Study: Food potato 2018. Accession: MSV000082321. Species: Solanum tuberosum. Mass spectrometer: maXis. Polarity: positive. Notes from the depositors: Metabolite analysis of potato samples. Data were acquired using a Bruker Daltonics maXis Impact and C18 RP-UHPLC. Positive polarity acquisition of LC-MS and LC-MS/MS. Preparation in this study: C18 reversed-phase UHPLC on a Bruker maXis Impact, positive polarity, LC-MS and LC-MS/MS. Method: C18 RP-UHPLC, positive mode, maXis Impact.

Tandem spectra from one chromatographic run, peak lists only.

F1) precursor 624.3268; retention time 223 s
622.0168 <100>, 539.9960 <12>, 477.9793 <4>, 558.0036 <4>, 129.0991 <2>, 475.9849 <2>, 393.9634 <2>, 455.9768 <2>

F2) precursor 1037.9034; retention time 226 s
1037.9022 <100>, 249.0929 <93>, 435.1543 <83>, 221.0984 <55>, 320.1295 <31>, 436.1572 <20>, 159.0878 <18>, 250.0966 <12>, 175.1033 <12>, 110.0685 <12>, 120.0781 <11>, 1019.3976 <10>, 1033.3954 <10>, 130.0614 <10>, 1033.8993 <9>, 1019.1447 <8>, 1034.1451 <8>, 1033.6494 <8>

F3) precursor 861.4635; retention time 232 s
859.4005 <100>, 677.3442 <72>, 695.3545 <66>, 300.1508 <48>, 861.4601 <45>, 678.3463 <36>, 431.1897 <33>, 696.3597 <27>, 530.2563 <26>, 222.1081 <26>, 613.2923 <25>, 712.3598 <24>, 631.3034 <24>, 502.2631 <21>, 730.3702 <19>, 318.1069 <19>, 417.1749 <17>, 204.0832 <15>

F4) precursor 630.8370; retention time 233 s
351.0809 <100>, 325.1023 <76>, 129.0999 <25>, 307.0920 <16>, 352.0847 <12>, 120.0777 <12>, 380.1089 <11>, 323.0855 <10>, 136.0739 <10>, 486.1484 <9>, 157.0942 <9>, 460.1709 <9>, 86.0948 <8>, 326.1074 <8>, 293.0756 <8>, 115.0839 <6>, 253.1134 <5>, 201.1186 <4>

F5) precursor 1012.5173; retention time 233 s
1012.5171 <100>, 556.3259 <80>, 881.4234 <61>, 782.3574 <43>, 882.4268 <32>, 457.1971 <32>, 326.1662 <31>, 425.2315 <26>, 557.3288 <25>, 783.3580 <19>, 667.3298 <15>, 343.1551 <13>, 765.3347 <12>, 1008.5205 <12>, 358.1291 <11>, 864.3995 <11>, 1008.8553 <11>, 554.2474 <11>

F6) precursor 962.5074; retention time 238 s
962.5087 <100>, 631.3015 <62>, 813.4056 <47>, 732.3467 <44>, 401.1966 <44>, 714.3377 <42>, 831.4157 <41>, 532.2358 <36>, 613.2938 <32>, 514.2255 <23>, 814.4083 <21>, 318.1069 <21>, 733.3502 <18>, 632.3054 <17>, 603.3074 <17>, 832.4174 <17>, 715.3422 <16>, 138.0518 <16>

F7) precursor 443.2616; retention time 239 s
398.3344 <100>, 399.3379 <31>, 85.0267 <5>, 400.3414 <4>, 129.0513 <4>

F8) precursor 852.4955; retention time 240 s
852.4965 <100>, 850.4802 <16>

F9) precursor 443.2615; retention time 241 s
398.3343 <100>, 399.3380 <34>, 85.0266 <5>, 400.3386 <4>, 129.0522 <4>

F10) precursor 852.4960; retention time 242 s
852.4959 <100>, 850.4801 <1>

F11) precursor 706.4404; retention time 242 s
706.4401 <100>, 120.0782 <1>, 704.4255 <1>

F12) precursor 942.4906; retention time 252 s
939.5020 <100>, 938.4972 <91>, 940.5028 <44>, 942.4910 <21>, 894.5079 <10>, 218.1470 <8>, 129.1000 <8>, 895.5156 <8>, 940.8284 <8>, 821.4819 <5>, 173.1241 <4>, 120.0787 <4>, 940.1596 <4>, 478.2977 <4>, 245.1250 <3>, 201.1208 <3>, 344.1930 <3>, 331.2301 <3>

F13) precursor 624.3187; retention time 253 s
622.0201 <100>, 173.1257 <14>, 539.9981 <11>, 129.1000 <9>, 245.1248 <8>, 344.1922 <8>, 217.1305 <7>, 120.0784 <5>, 218.1454 <5>, 477.9819 <5>, 558.0087 <4>, 491.2601 <4>, 201.1201 <3>, 247.1403 <3>, 475.9892 <3>, 411.2430 <2>, 393.9664 <2>, 219.1460 <2>

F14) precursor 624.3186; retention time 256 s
622.0197 <100>, 539.9976 <11>, 460.1691 <5>, 477.9825 <4>, 558.0080 <4>, 488.1624 <3>, 323.0869 <3>, 201.0508 <3>, 129.0995 <3>, 173.1255 <3>, 245.1250 <3>, 475.9861 <2>, 217.1301 <2>, 297.1059 <2>

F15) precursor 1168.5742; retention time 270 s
1168.5764 <100>, 673.3787 <71>, 900.5035 <67>, 999.5714 <59>, 772.4473 <40>, 228.1310 <37>, 901.5057 <34>, 1112.6561 <32>, 542.2496 <31>, 1000.5732 <31>, 674.3824 <26>, 1139.9971 <21>, 1139.4956 <20>, 655.3334 <19>, 1113.6561 <19>, 487.3188 <19>, 357.1733 <17>, 773.4493 <16>

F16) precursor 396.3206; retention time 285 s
396.3210 <100>

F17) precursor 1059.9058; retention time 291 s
1059.9066 <100>, 270.1764 <10>, 227.1004 <8>, 211.1397 <6>, 326.1685 <6>, 183.1465 <6>, 284.1943 <5>, 383.2597 <4>, 171.1106 <4>, 1022.2139 <4>, 1021.8878 <4>, 1054.2336 <4>, 199.1052 <3>, 1022.5456 <3>, 989.1927 <3>, 355.2643 <3>, 989.5220 <3>, 1022.8889 <3>

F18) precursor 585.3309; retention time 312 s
216.1196 <100>, 585.3322 <23>, 217.1236 <12>, 123.1152 <11>, 159.0629 <10>, 371.2118 <9>, 242.1332 <6>, 202.1031 <5>, 324.2130 <5>, 136.0748 <3>, 129.1005 <3>, 372.2162 <3>, 298.1944 <3>, 115.0352 <2>

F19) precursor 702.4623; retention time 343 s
316.2805 <100>, 317.2862 <21>, 298.2700 <14>, 280.2609 <11>, 521.1552 <6>, 129.0992 <4>

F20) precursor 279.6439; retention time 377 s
184.0707 <100>, 104.1044 <39>, 136.9284 <35>, 154.9383 <29>, 180.9533 <27>, 198.9639 <24>, 162.9441 <22>, 124.9975 <22>, 112.9896 <21>, 172.9485 <20>, 86.0955 <18>, 130.9987 <18>, 210.9647 <17>, 216.9753 <16>, 149.0120 <15>, 118.9199 <11>, 139.0285 <9>, 228.9757 <8>

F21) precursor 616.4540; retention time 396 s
539.9973 <100>, 558.0117 <62>, 455.9847 <48>, 477.9871 <48>, 393.9651 <28>, 475.9894 <27>, 351.9600 <26>, 133.0848 <25>, 413.9717 <16>, 411.9755 <14>, 353.9485 <14>, 287.9460 <13>

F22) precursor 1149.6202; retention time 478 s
552.4942 <100>, 553.4995 <32>, 1149.6212 <12>, 598.1332 <10>, 162.0736 <10>, 261.0338 <9>, 554.5002 <6>, 534.4842 <3>, 599.1390 <2>, 298.2695 <2>

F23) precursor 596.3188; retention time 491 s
138.0534 <100>, 552.4943 <88>, 553.4989 <48>, 126.0533 <32>, 186.0760 <31>, 144.0641 <27>, 298.2700 <25>, 168.0643 <19>, 280.2572 <16>, 262.2487 <15>, 204.0846 <14>, 281.2625 <10>, 96.0430 <9>, 139.0562 <9>, 310.3101 <8>, 127.0391 <6>, 299.2805 <6>, 535.4941 <6>

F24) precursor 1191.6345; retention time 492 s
552.4949 <100>, 553.4975 <37>, 204.0849 <11>, 554.5026 <8>, 138.0529 <4>, 186.0727 <3>, 168.0645 <3>, 298.2721 <3>, 126.0527 <2>

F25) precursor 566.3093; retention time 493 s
262.2509 <100>, 516.4747 <33>, 162.0750 <33>, 263.2534 <29>, 261.0347 <12>, 517.4761 <11>, 144.0613 <11>, 534.4892 <8>, 245.2231 <6>, 163.0765 <5>, 84.0439 <5>, 368.3466 <4>, 119.0847 <4>, 278.2432 <4>, 133.0981 <4>, 163.0602 <3>, 498.4628 <3>, 94.0639 <3>

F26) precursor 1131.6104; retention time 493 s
534.4849 <100>, 516.4739 <43>, 535.4877 <37>, 598.1343 <24>, 1131.6108 <21>, 261.0345 <20>, 262.2506 <20>, 162.0749 <19>, 517.4785 <17>, 952.5310 <10>, 536.4927 <8>, 776.5016 <6>, 953.5382 <5>, 599.1356 <5>, 263.2531 <3>, 777.5040 <3>, 518.4785 <3>, 245.2231 <3>

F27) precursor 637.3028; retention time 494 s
581.2390 <100>, 637.3016 <39>, 582.2421 <38>, 525.1766 <29>, 393.0831 <28>, 337.0211 <23>, 526.1793 <9>, 583.2460 <6>, 147.1153 <6>, 469.1157 <5>, 394.0869 <5>, 239.0456 <3>

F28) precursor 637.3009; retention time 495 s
581.2385 <100>, 393.0833 <41>, 582.2421 <36>, 637.3007 <34>, 525.1766 <34>, 337.0209 <31>, 526.1796 <10>, 394.0872 <7>, 147.1151 <7>, 469.1144 <7>, 583.2448 <5>, 239.0448 <4>, 338.0247 <4>, 295.1065 <2>

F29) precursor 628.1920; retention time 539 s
355.0688 <100>, 299.0607 <49>, 223.0623 <47>, 356.0690 <40>, 285.0078 <34>, 225.0413 <26>, 359.0266 <20>, 371.0988 <19>, 357.0651 <17>, 281.0495 <14>, 300.0591 <13>, 224.0635 <12>, 360.0263 <10>, 266.9982 <10>, 286.0072 <9>, 301.0593 <9>, 429.0883 <8>, 167.0530 <7>

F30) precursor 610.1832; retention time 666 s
355.0694 <100>, 239.0941 <48>, 299.0614 <42>, 285.0100 <41>, 356.0703 <34>, 149.0454 <27>, 167.0538 <25>, 357.0681 <20>, 221.0841 <18>, 415.0349 <17>, 286.0087 <16>, 418.9901 <13>, 281.0516 <12>, 300.0614 <12>, 400.9839 <12>, 266.9980 <11>, 225.0394 <8>, 73.0460 <7>
